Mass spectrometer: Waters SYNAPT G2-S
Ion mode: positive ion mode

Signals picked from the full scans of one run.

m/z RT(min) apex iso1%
337.028 4.72 3.4e2 -
239.059 4.74 1.7e3 -
285.113 4.74 7.5e2 -
287.055 4.74 6.8e2 -
275.092 4.74 6.3e2 -
451.122 4.74 4.5e2 -
253.155 4.76 2.0e3 -
327.123 4.76 1.2e3 -
223.094 4.76 9.5e2 -
299.093 4.76 5.3e2 -
397.126 4.76 4.0e2 -
249.146 4.76 3.9e2 -
323.187 4.76 3.8e2 -
200.128 4.78 2.5e3 -
125.097 4.78 6.2e2 -
238.076 4.78 5.3e2 -
447.095 4.78 3.4e2 -
267.157 4.81 5.5e2 -
149.060 4.83 9.4e2 -
286.201 4.83 8.0e2 16
233.116 4.84 4.1e2 -
136.922 4.84 3.8e2 -
226.054 4.87 2.2e3 -
473.232 4.87 9.8e2 -
289.108 4.87 6.2e2 -
333.135 4.87 4.5e2 -
309.131 4.87 4.0e2 -
267.136 4.87 4.0e2 -
174.092 4.87 3.7e2 -
293.137 4.89 7.0e2 -
482.166 4.89 4.9e2 -
393.191 4.89 4.0e2 -
475.123 4.92 1.0e3 -
299.091 4.92 7.9e2 32
417.155 4.92 5.4e2 -
137.061 4.92 3.6e2 -
164.108 4.94 1.3e3 -
182.120 4.94 3.7e2 -
153.055 4.96 1.8e3 8
150.092 4.96 1.2e3 -
232.094 4.96 1.1e3 -
144.992 4.96 9.0e2 -
191.107 4.96 6.9e2 -
107.050 4.96 6.9e2 -
411.162 4.98 2.1e3 17
209.118 4.98 2.0e3 15
440.248 4.98 9.1e2 -
194.118 4.98 8.6e2 -
130.065 4.98 4.5e2 -
303.162 4.98 4.4e2 -
295.104 4.98 4.1e2 -
251.162 4.99 9.8e2 -
445.204 4.99 5.6e2 -
200.128 5.01 3.8e3 13
238.076 5.01 6.2e2 -
222.110 5.01 6.1e2 -
230.118 5.01 5.9e2 -
125.096 5.01 5.0e2 -
462.234 5.01 3.6e2 -
396.238 5.03 2.2e3 21
295.151 5.03 5.5e2 -
173.133 5.04 4.3e2 -
191.144 5.04 3.9e2 -
285.152 5.04 3.5e2 -
237.149 5.06 1.3e3 20
267.157 5.06 1.2e3 -
219.138 5.06 7.1e2 -
342.228 5.06 5.7e2 -
325.147 5.06 5.2e2 -
433.171 5.06 3.5e2 -
301.107 5.08 1.1e3 -
277.142 5.08 1.0e3 -
235.133 5.08 3.5e2 -
253.180 5.08 3.4e2 -
241.074 5.10 1.8e3 -
443.195 5.10 1.1e3 -
259.097 5.10 9.1e2 -
247.093 5.10 4.9e2 -
316.073 5.10 3.6e2 -
225.110 5.14 4.3e3 15
280.152 5.14 1.7e3 -
527.169 5.14 6.0e2 -
121.102 5.14 3.6e2 -
240.160 5.16 4.0e3 13
374.253 5.16 1.3e3 -
165.127 5.16 9.3e2 -
415.193 5.16 6.2e2 -
147.117 5.16 6.1e2 -
400.114 5.16 5.6e2 -
123.117 5.16 3.9e2 -
271.096 5.18 2.3e3 -
447.129 5.19 1.3e3 -
362.162 5.19 1.1e3 -
384.145 5.19 6.6e2 -
345.155 5.19 5.4e2 -
113.964 5.19 5.1e2 -
307.057 5.21 1.5e3 -
493.133 5.21 9.4e2 -
400.109 5.21 5.9e2 -
329.066 5.28 1.5e3 -
